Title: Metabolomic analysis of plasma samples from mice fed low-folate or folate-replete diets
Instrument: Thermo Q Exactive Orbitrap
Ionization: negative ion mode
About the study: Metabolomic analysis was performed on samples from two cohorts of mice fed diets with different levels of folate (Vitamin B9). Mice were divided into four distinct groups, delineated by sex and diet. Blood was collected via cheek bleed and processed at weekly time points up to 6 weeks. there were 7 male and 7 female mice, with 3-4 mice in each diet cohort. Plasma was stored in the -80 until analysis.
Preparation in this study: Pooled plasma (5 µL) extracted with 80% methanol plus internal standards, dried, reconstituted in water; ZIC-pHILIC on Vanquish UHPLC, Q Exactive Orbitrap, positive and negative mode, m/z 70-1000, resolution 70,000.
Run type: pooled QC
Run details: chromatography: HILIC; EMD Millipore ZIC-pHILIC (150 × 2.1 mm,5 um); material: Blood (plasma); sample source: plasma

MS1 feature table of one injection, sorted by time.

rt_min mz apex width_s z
18.00 356.905 3.8e4 14 -
18.00 344.878 3.6e4 23 -
18.00 402.885 3.5e4 9 -
18.00 438.866 3.2e4 16 -
18.02 182.989 1.0e5 20 -
18.02 686.281 9.8e4 28 2
18.02 864.724 9.4e4 22 -
18.02 825.064 8.0e4 25 -
18.02 633.298 7.0e4 27 -
18.02 124.002 6.0e4 15 -
18.02 91.640 6.0e4 13 -
18.02 166.051 4.1e4 19 -
18.02 707.771 3.9e4 6 -
18.02 103.414 3.7e4 16 -
18.02 153.067 3.5e4 31 -
18.04 162.955 2.7e5 13 -
18.04 860.053 2.1e5 25 -
18.04 348.889 1.6e5 13 -
18.04 162.951 7.8e4 17 -
18.04 164.978 6.5e4 16 -
18.04 803.407 5.7e4 20 -
18.04 134.986 5.3e4 37 -
18.04 295.406 5.2e4 17 -
18.04 719.433 3.9e4 11 -
18.04 240.951 3.4e4 25 -
18.04 185.977 3.1e4 15 -
18.06 983.679 1.4e5 8 -
18.06 256.927 1.0e5 16 -
18.06 758.759 9.2e4 28 -
18.06 970.689 8.7e4 28 -
18.06 654.789 5.5e4 28 -
18.06 944.695 5.0e4 9 -
18.06 158.989 4.7e4 17 -
18.06 162.949 4.7e4 5 -
18.06 362.892 4.6e4 13 -
18.06 180.971 3.9e4 14 -
18.06 168.962 3.8e4 17 -
18.06 85.752 2.4e4 20 -
18.06 73.978 2.3e4 7 -
18.08 162.966 1.4e5 19 -
